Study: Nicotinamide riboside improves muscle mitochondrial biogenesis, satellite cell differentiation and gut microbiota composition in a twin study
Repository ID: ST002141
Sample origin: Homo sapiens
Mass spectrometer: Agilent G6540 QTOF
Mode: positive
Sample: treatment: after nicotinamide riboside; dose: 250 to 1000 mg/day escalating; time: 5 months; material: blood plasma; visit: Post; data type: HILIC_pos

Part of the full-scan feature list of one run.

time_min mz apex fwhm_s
0.62 285.124 1.6e3 2
0.62 999.503 9.4e2 5
0.62 182.153 8.5e2 4
0.62 213.140 6.9e2 3
0.62 378.326 6.9e2 5
0.62 848.440 6.6e2 4
0.62 1000.492 5.2e2 6
0.62 659.519 4.7e2 4
0.63 105.954 1.9e3 2
0.63 434.207 1.2e3 4
0.63 154.086 1.1e3 2
0.63 1064.538 1.1e3 3
0.63 202.142 9.4e2 4
0.63 243.288 9.0e2 11
0.63 992.503 6.9e2 4
0.63 679.510 4.6e2 4
0.63 1042.523 4.6e2 5
0.64 169.097 2.1e3 4
0.64 898.671 1.9e3 2
0.64 168.102 1.2e3 3
0.64 649.249 1.1e3 5
0.64 172.133 9.6e2 7
0.64 229.198 8.0e2 4
0.64 351.329 7.3e2 9
0.64 123.116 6.5e2 3
0.64 366.373 4.5e2 4
0.65 226.217 1.5e3 2
0.65 178.159 1.4e3 4
0.65 970.487 9.7e2 3
0.65 1086.540 6.6e2 4
0.65 1130.569 4.0e2 2
0.70 166.063 1.6e3 4
0.70 386.323 9.2e2 4
0.70 496.338 7.8e2 4
0.70 714.541 5.7e2 5
0.71 1559.137 1.9e3 4
0.71 690.540 1.3e3 4
0.71 384.309 1.1e3 2
0.71 1498.098 1.1e3 6
0.71 1584.144 8.6e2 3
0.72 826.597 1.4e3 3
0.72 143.118 1.1e3 3
0.72 1497.086 5.8e2 4
0.73 650.479 2.2e3 4
0.73 1392.851 2.0e3 2
0.73 1390.833 1.9e3 2
0.73 1364.820 1.7e3 2
0.73 581.241 1.6e3 2
0.73 1481.083 1.5e3 2
0.73 584.261 1.4e3 2
0.73 497.425 8.6e2 6
0.73 855.577 7.0e2 5
0.73 846.637 6.5e2 5
0.74 599.391 2.1e3 2
0.74 583.257 2.1e3 3
0.74 791.576 2.1e3 6
0.74 300.202 1.0e3 4
0.74 390.265 7.9e2 2
0.75 1523.094 1.5e3 3
0.75 850.666 9.7e2 7
0.75 703.545 9.1e2 3
0.75 354.265 8.3e2 2
0.75 363.311 8.2e2 23
0.75 818.511 6.5e2 10
0.76 123.116 1.3e3 5
0.76 89.060 7.5e2 6
0.77 164.074 1.6e3 3
0.77 226.159 1.4e3 15
0.77 820.524 1.3e3 9
0.77 213.099 1.3e3 7
0.77 282.280 7.8e2 18
0.77 195.185 6.1e2 9
0.77 210.160 5.9e2 6
0.77 825.556 5.2e2 6
0.78 441.788 1.1e3 2
0.78 650.443 8.8e2 3
0.78 331.268 8.1e2 4
0.78 848.553 4.7e2 7
0.78 396.354 4.4e2 5
0.79 716.527 2.0e3 2
0.79 844.525 8.1e2 9
0.79 162.128 7.9e2 9
0.79 148.112 6.6e2 18
0.79 672.523 4.5e2 7
0.79 137.069 3.9e2 6
0.80 332.261 1.1e3 6
0.80 364.249 8.5e2 5
0.80 203.065 6.8e2 18
0.80 186.185 6.2e2 5
0.80 168.065 5.9e2 7
0.80 396.202 5.5e2 5
0.80 154.159 5.1e2 2
0.80 601.471 4.8e2 38
0.80 109.076 4.8e2 17
0.80 186.148 4.0e2 6
0.81 116.071 1.8e3 2
0.81 824.561 8.3e2 8
0.81 175.097 6.3e2 7
0.81 351.331 6.1e2 7
0.81 127.086 5.6e2 2
0.81 319.128 5.3e2 5
0.82 515.413 1.5e3 18
0.82 923.013 1.2e3 20
0.82 716.345 6.4e2 5
0.82 454.381 3.9e2 5
0.83 86.060 2.1e3 3
0.83 682.364 1.9e3 4
0.83 128.070 1.1e3 2
0.83 634.259 8.4e2 6
0.83 386.289 7.5e2 5
0.83 213.121 5.7e2 5
0.83 230.175 5.7e2 9
0.83 257.224 5.4e2 7
0.83 290.285 3.8e2 5
0.85 532.439 1.3e3 16
0.85 422.343 9.2e2 9
0.85 425.366 8.3e2 35
0.85 200.165 6.0e2 7
0.85 186.128 5.6e2 4
0.85 659.511 4.7e2 5
0.86 512.416 2.1e3 42
0.86 364.342 1.7e3 20
0.86 466.352 1.1e3 4
0.86 226.183 8.9e2 6
0.86 168.126 8.0e2 3
0.86 384.273 4.6e2 4
0.86 172.098 4.3e2 12
0.86 206.190 3.8e2 5
0.86 412.195 3.8e2 4
0.86 665.458 3.7e2 10
0.87 199.129 1.1e3 8
0.87 378.324 8.1e2 20
0.87 155.118 6.1e2 5
0.87 385.349 5.9e2 10
0.87 182.152 5.8e2 4
0.87 665.244 5.6e2 14
0.87 326.234 4.6e2 3
0.88 138.091 2.1e3 2
0.88 322.284 9.4e2 12
0.88 170.154 8.2e2 10
0.88 1358.829 7.4e2 3
0.88 470.385 5.6e2 4
0.88 272.234 5.1e2 4
0.88 334.304 4.6e2 4
0.89 435.234 1.3e3 5
0.89 311.314 1.3e3 18
0.89 227.175 1.2e3 12
0.89 358.264 1.1e3 5
0.89 239.148 9.7e2 4
0.89 464.335 8.9e2 5
0.89 272.228 5.5e2 6
0.89 710.207 4.9e2 11
0.89 172.169 4.5e2 4
0.89 115.088 4.5e2 4
0.89 462.322 4.4e2 6
0.89 208.169 4.2e2 9
0.89 600.257 4.2e2 4
0.89 1384.838 4.0e2 3
0.89 199.180 3.8e2 4
0.90 444.369 1.5e3 4
0.90 102.091 1.2e3 2
0.90 346.222 7.2e2 2
0.90 825.682 6.2e2 7
0.90 239.083 5.0e2 9
0.90 344.229 4.1e2 2
0.91 105.954 1.3e3 13
0.91 395.356 1.3e3 38
0.91 440.340 1.1e3 4
0.91 738.355 9.2e2 5
0.91 195.148 8.8e2 13
0.91 755.362 7.7e2 3
0.91 299.139 7.4e2 7
0.91 309.297 5.3e2 23
0.91 227.209 5.0e2 4
0.91 392.285 4.5e2 5
0.91 837.675 4.3e2 4
0.91 533.443 3.9e2 11
0.91 528.435 3.8e2 4
0.92 803.607 1.8e3 6
0.92 139.123 1.8e3 9
0.92 456.333 1.4e3 2
0.92 835.662 1.1e3 6
0.92 266.223 9.1e2 16
0.92 157.135 8.6e2 17
0.92 679.514 8.1e2 6
0.92 181.133 6.7e2 10
0.92 822.640 6.1e2 6
0.92 142.097 5.4e2 10
0.92 538.539 5.0e2 16
0.92 59.060 4.2e2 13
0.92 137.114 4.2e2 6
0.92 801.595 3.7e2 3
0.93 827.695 1.7e3 5
0.93 707.596 1.5e3 7
0.93 129.102 1.5e3 4
0.93 242.222 6.6e2 15
0.93 790.575 6.6e2 7
0.93 820.620 6.4e2 7
0.93 364.142 5.6e2 10
0.93 831.632 5.4e2 4
